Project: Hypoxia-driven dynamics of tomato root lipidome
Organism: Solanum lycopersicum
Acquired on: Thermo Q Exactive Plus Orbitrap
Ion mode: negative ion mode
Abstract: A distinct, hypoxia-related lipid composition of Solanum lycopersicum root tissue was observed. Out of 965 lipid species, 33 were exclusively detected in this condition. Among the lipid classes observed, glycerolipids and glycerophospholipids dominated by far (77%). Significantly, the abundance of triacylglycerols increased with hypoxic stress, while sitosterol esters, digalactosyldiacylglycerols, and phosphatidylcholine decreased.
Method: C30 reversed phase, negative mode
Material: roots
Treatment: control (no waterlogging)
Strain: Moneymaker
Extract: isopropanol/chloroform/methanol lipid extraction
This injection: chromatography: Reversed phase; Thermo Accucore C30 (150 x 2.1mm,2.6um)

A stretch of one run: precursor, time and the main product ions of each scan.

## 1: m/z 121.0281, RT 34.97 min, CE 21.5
strong (>30%): 121.0281 69.8931
medium (5-30%): 69.8889
weak (<5%): 94.0283 78.0359 53.0177

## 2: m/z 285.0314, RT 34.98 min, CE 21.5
strong (>30%): 252.8769
medium (5-30%): 158.8889 112.9841

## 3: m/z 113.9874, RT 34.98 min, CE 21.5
strong (>30%): 69.9976 68.9942
medium (5-30%): 113.9875
weak (<5%): 97.9300 59.0486 57.0329

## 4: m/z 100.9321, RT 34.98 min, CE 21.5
strong (>30%): 100.9321
weak (<5%): 72.9381

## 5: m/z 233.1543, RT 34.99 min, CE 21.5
strong (>30%): 233.1542 201.9399
medium (5-30%): 200.9393 188.9421 159.8925 158.8918 157.8838 138.9987 112.9840
weak (<5%): 176.9396 158.8828 153.1887 139.9504 83.0482 52.9955

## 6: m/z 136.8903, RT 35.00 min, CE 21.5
strong (>30%): 136.8904
medium (5-30%): 93.0441 93.0330
weak (<5%): 105.1372 66.9496

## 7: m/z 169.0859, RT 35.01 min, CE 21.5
strong (>30%): 125.0958 69.9157
medium (5-30%): 169.0863 71.0486
weak (<5%): 71.0963

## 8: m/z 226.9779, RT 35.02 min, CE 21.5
strong (>30%): 112.9841
medium (5-30%): 68.9942
weak (<5%): 69.9725

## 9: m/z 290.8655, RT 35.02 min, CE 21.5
strong (>30%): 258.8754
medium (5-30%): 164.8876
weak (<5%): 290.8654

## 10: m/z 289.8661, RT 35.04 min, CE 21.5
strong (>30%): 257.8761
medium (5-30%): 258.8756 163.8884 70.9706
weak (<5%): 289.8659 208.7918 70.9737 70.9663

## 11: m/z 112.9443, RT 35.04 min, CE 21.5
strong (>30%): 68.9942
weak (<5%): 59.0487

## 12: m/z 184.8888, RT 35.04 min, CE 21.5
strong (>30%): 156.8937 141.0909 140.8987
medium (5-30%): 184.8890

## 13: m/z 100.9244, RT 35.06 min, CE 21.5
strong (>30%): 100.9445 100.9320 100.9244 99.9243

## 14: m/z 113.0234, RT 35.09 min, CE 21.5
strong (>30%): 68.9942
weak (<5%): 59.0487

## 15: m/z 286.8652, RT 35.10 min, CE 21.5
strong (>30%): 254.8752
medium (5-30%): 160.8876 112.9843 71.0255 71.0210
weak (<5%): 255.8762 232.2211

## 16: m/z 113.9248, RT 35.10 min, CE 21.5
strong (>30%): 69.9975 68.9942
medium (5-30%): 113.9249 70.9685 59.0486
weak (<5%): 97.9297 57.0329

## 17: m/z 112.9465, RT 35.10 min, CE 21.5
strong (>30%): 68.9942
weak (<5%): 59.0487

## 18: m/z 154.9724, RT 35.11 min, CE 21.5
strong (>30%): 112.9841
medium (5-30%): 71.0740 68.9941 60.9856 58.9899
weak (<5%): 154.9727 111.0798 111.0433

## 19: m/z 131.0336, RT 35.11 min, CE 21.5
strong (>30%): 131.0331 113.9247 99.9242 87.0434 85.0646
medium (5-30%): 91.9900 51.9583

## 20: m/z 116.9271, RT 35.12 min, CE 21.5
strong (>30%): 116.9271
medium (5-30%): 99.9243
weak (<5%): 100.9242 73.0279 70.9131

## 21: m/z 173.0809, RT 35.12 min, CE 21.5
strong (>30%): 173.0808 111.0801
medium (5-30%): 145.8641 129.0901 116.9847 112.9841 78.9531 76.9573 66.0343 61.9867 61.0471

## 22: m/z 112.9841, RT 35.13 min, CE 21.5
strong (>30%): 68.9942
medium (5-30%): 112.9841

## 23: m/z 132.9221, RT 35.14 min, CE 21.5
strong (>30%): 115.9193
medium (5-30%): 132.9221 116.9195 100.9321

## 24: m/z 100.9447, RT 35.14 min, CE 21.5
strong (>30%): 100.9445 100.9321 100.9244
medium (5-30%): 99.9243
weak (<5%): 101.0226

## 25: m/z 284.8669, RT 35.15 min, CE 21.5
strong (>30%): 252.8768
medium (5-30%): 158.8893 112.9842
weak (<5%): 284.8663

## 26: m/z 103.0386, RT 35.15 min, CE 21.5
strong (>30%): 57.0330
medium (5-30%): 103.0386 65.9958 59.0487

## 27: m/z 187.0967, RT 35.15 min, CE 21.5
strong (>30%): 187.0967 159.8928 125.0956
medium (5-30%): 158.8920 143.8979 142.8968
weak (<5%): 99.9241 91.9783

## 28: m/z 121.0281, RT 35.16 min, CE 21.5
strong (>30%): 121.0280
medium (5-30%): 70.9314
weak (<5%): 93.6089 76.4380 67.3724 54.9219 53.5213

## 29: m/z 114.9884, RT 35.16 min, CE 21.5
strong (>30%): 99.9242 68.9942
medium (5-30%): 114.9888 97.9296 69.9971
weak (<5%): 70.8994

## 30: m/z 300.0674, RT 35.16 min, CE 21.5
strong (>30%): 112.9841
medium (5-30%): 263.8897 255.9291 240.0835 231.9318 211.9384 187.9411 86.0691 68.9943 53.0365

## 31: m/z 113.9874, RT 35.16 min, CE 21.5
strong (>30%): 69.9975 68.9942
medium (5-30%): 113.9876 59.0486
weak (<5%): 97.9297 57.0330

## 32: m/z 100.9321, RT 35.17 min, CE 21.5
strong (>30%): 100.9445 100.9321 100.9245 99.9242

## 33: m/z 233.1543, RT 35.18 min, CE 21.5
strong (>30%): 233.1541 201.9400 200.9389
medium (5-30%): 159.8927 158.8917 157.8840 138.9986 112.9839
weak (<5%): 206.1558 188.9417 140.9500 113.0224 101.8952 83.0486

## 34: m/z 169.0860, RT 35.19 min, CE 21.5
strong (>30%): 169.0854 125.0957
medium (5-30%): 125.0593
weak (<5%): 119.8460 115.8720

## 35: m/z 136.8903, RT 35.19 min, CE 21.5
strong (>30%): 136.8904
medium (5-30%): 93.0442 93.0331 71.0386

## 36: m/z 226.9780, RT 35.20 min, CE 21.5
strong (>30%): 112.9841
medium (5-30%): 68.9942

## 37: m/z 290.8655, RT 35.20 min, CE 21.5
strong (>30%): 258.8755
medium (5-30%): 164.8881
weak (<5%): 290.8656

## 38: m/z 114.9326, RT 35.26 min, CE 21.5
strong (>30%): 114.9327 99.9243 68.9942
medium (5-30%): 97.9296
weak (<5%): 78.0446 57.0329

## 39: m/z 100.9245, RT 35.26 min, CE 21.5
strong (>30%): 100.9244
weak (<5%): 63.9972

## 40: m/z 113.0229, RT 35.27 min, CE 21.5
strong (>30%): 68.9942

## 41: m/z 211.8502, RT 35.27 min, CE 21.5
strong (>30%): 180.8581 179.8582
medium (5-30%): 211.8478 118.9227 71.0594
weak (<5%): 176.8798 106.0010 71.0553

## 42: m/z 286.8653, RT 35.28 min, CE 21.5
strong (>30%): 254.8751
medium (5-30%): 160.8878 112.9842
weak (<5%): 286.8657 255.8746 107.9125 96.9100 93.8621 82.1031

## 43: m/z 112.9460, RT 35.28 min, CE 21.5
strong (>30%): 68.9942
weak (<5%): 59.0486

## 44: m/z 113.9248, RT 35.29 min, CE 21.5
strong (>30%): 69.9975 68.9942
medium (5-30%): 113.9247 59.0485
weak (<5%): 97.9297

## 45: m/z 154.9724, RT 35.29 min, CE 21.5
strong (>30%): 112.9841
medium (5-30%): 71.0757 68.9941 60.9855 58.9899
weak (<5%): 154.9724 111.0798 111.0438 71.0714

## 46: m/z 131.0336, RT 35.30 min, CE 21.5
strong (>30%): 131.0334 113.9247 99.9246 87.0436
medium (5-30%): 124.1567 114.8564

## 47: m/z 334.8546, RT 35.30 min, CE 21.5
strong (>30%): 244.8226
medium (5-30%): 279.7534 153.6230 74.3721 71.2395 71.2362 71.2312 66.1159

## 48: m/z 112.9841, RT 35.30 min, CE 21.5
strong (>30%): 68.9942
medium (5-30%): 112.9841

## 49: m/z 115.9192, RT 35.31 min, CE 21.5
strong (>30%): 115.9193
medium (5-30%): 99.9243

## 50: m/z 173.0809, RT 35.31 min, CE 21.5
strong (>30%): 173.0810 111.0801
medium (5-30%): 156.8936 112.9845 78.9528

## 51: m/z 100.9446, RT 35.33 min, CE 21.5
strong (>30%): 100.9446 100.9321 100.9245 99.9243

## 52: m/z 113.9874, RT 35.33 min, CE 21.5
strong (>30%): 69.9975 68.9942
medium (5-30%): 113.9876 59.0485
weak (<5%): 97.9298 57.0329

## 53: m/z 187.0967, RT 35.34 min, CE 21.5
strong (>30%): 187.0967 159.8926 125.0958
medium (5-30%): 158.8921 143.8976 142.8973
weak (<5%): 126.0989 67.0406

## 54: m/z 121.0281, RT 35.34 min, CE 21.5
strong (>30%): 121.0280
medium (5-30%): 70.9298
weak (<5%): 86.5409 79.5500 79.2877 52.8516 50.3873

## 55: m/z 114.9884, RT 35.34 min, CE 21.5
strong (>30%): 99.9241 68.9942
medium (5-30%): 114.9885 97.9295

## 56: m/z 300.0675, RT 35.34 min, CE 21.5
strong (>30%): 112.9841
medium (5-30%): 255.9286 243.9289 231.9310 211.9378 187.9407 107.1361
weak (<5%): 218.2607 84.0768

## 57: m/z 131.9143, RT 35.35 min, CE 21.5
strong (>30%): 115.9192
medium (5-30%): 117.5443 100.9321 99.9244 71.2378 71.2339 65.4249
weak (<5%): 56.1300

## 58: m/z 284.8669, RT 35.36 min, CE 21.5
strong (>30%): 252.8767
medium (5-30%): 158.8895 112.9840
weak (<5%): 284.8663

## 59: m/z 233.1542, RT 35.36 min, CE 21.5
strong (>30%): 233.1542 201.9400 200.9392
medium (5-30%): 159.8928 158.8840 157.8840 138.9987 112.9840
weak (<5%): 188.9420 158.9305 158.8941 154.8813 56.9348

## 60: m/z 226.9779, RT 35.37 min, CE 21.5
strong (>30%): 112.9841
medium (5-30%): 68.9942
weak (<5%): 69.9733

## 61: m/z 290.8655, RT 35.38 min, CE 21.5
strong (>30%): 258.8754
medium (5-30%): 164.8876
weak (<5%): 290.8663 258.9032 112.9842

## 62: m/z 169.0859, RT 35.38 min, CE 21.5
strong (>30%): 169.0858 125.0958
medium (5-30%): 71.0486
weak (<5%): 160.1334 129.0635 105.8453 97.0642

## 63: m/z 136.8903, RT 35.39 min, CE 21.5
strong (>30%): 136.8903
medium (5-30%): 93.0441 93.0328
weak (<5%): 82.0646 64.0376
